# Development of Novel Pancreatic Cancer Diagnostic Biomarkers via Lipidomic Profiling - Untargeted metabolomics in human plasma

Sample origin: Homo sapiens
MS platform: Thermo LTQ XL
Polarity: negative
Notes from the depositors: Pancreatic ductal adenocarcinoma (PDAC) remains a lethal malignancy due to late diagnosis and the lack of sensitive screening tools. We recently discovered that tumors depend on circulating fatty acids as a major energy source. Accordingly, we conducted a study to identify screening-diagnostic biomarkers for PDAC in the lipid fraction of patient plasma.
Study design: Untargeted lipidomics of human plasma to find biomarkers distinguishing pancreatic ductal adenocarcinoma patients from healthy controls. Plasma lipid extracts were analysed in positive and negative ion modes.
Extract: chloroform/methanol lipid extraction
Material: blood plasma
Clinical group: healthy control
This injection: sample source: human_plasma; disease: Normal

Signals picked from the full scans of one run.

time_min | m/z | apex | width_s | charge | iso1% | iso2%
6.87 | 163.0 | 7.4e3 | 34 | - | - | -
6.90 | 815.5 | 8.2e3 | 8 | - | - | -
6.91 | 737.5 | 6.9e3 | 7 | - | - | -
6.96 | 747.6 | 2.2e5 | 9 | 1 | 42 | 10
7.07 | 850.6 | 6.6e4 | 8 | 1 | 51 | 14
7.14 | 773.6 | 2.0e4 | 8 | 1 | 45 | -
7.14 | 776.5 | 1.1e4 | 6 | - | - | -
7.21 | 826.6 | 9.2e4 | 9 | 1 | 53 | 15
7.28 | 115.2 | 9.4e3 | 32 | - | - | -
7.28 | 145.8 | 8.3e3 | 36 | - | - | -
7.29 | 852.6 | 1.2e4 | 7 | - | - | -
7.32 | 129.0 | 3.8e4 | 19 | - | - | -
7.32 | 103.0 | 3.5e4 | 16 | - | - | -
7.32 | 159.1 | 8.0e3 | 15 | - | - | -
7.36 | 802.6 | 1.9e5 | 12 | - | - | -
7.40 | 803.6 | 8.1e4 | 13 | 1 | 27 | -
7.47 | 746.5 | 1.3e4 | 5 | - | - | -
7.51 | 828.6 | 8.5e4 | 9 | 1 | 51 | -
7.51 | 250.1 | 7.3e4 | 21 | - | - | -
7.51 | 233.2 | 1.1e4 | 55 | - | - | -
7.55 | 159.1 | 1.4e4 | 10 | - | - | -
7.55 | 239.1 | 1.4e4 | 8 | - | - | -
7.55 | 138.0 | 1.4e4 | 4 | - | - | -
7.56 | 145.1 | 1.7e4 | 14 | - | - | -
7.60 | 852.6 | 2.7e4 | 6 | 1 | 57 | -
7.61 | 810.6 | 1.4e4 | 4 | - | - | -
7.67 | 722.5 | 1.9e5 | 6 | 1 | 42 | -
7.67 | 111.0 | 2.3e4 | 27 | - | - | -
7.67 | 293.2 | 1.9e4 | 4 | - | - | -
7.68 | 469.3 | 5.0e4 | 11 | - | - | -
7.70 | 495.3 | 6.9e4 | 12 | - | - | -
7.73 | 496.3 | 2.0e4 | 7 | - | - | -
7.74 | 748.5 | 2.6e5 | 7 | 1 | 44 | 11
7.74 | 159.0 | 3.6e4 | 5 | - | - | -
7.74 | 141.0 | 2.7e4 | 10 | - | - | -
7.75 | 227.0 | 2.5e4 | 4 | - | - | -
7.77 | 113.0 | 2.1e6 | 8 | 1 | 2 | 1
7.77 | 175.0 | 2.2e4 | 4 | - | - | -
7.78 | 181.0 | 7.1e4 | 10 | - | - | -
7.78 | 130.0 | 6.5e4 | 8 | - | - | -
